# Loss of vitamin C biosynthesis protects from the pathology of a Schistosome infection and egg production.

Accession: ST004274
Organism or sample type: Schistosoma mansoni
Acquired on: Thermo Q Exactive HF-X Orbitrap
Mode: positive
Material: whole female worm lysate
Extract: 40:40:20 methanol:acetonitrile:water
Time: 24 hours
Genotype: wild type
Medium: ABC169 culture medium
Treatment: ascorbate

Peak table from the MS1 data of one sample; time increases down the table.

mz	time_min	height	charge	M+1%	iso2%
371.326	2.37	1.6e5	-	-	-
118.084	2.39	2.2e6	-	-	-
176.128	2.39	4.8e5	-	-	-
123.080	2.39	4.7e5	-	-	-
158.154	2.39	3.2e5	-	-	-
118.440	2.39	1.6e5	-	-	-
162.112	2.40	3.6e5	-	-	-
72.081	2.40	2.4e5	-	-	-
725.529	2.40	1.6e5	-	-	-
84.064	2.42	1.3e5	-	-	-
175.107	2.44	5.4e5	-	-	-
744.588	2.44	4.9e5	-	-	-
243.182	2.44	3.9e5	-	-	-
766.536	2.44	1.9e5	-	-	-
763.594	2.44	1.1e5	-	-	-
118.110	2.46	2.2e6	-	-	-
313.320	2.46	1.0e6	-	-	-
221.034	2.46	7.5e5	-	-	-
99.055	2.46	5.8e5	-	-	-
123.080	2.46	4.2e5	-	-	-
255.159	2.46	2.6e5	-	-	-
260.160	2.46	2.6e5	-	-	-
899.645	2.46	2.5e5	-	-	-
329.173	2.46	1.9e5	-	-	-
343.295	2.46	1.8e5	-	-	-
740.519	2.46	1.7e5	-	-	-
228.195	2.46	1.6e5	-	-	-
209.157	2.46	1.5e5	-	-	-
130.086	2.48	2.0e6	-	-	-
233.914	2.48	1.6e6	-	-	-
235.912	2.48	1.4e6	-	-	-
230.139	2.48	1.4e6	-	-	-
324.845	2.48	4.4e5	-	-	-
260.285	2.48	3.7e5	-	-	-
96.044	2.48	3.6e5	-	-	-
310.201	2.48	2.4e5	-	-	-
247.037	2.48	2.1e5	-	-	-
208.169	2.48	2.0e5	-	-	-
274.237	2.48	1.8e5	-	-	-
117.749	2.50	2.3e5	-	-	-
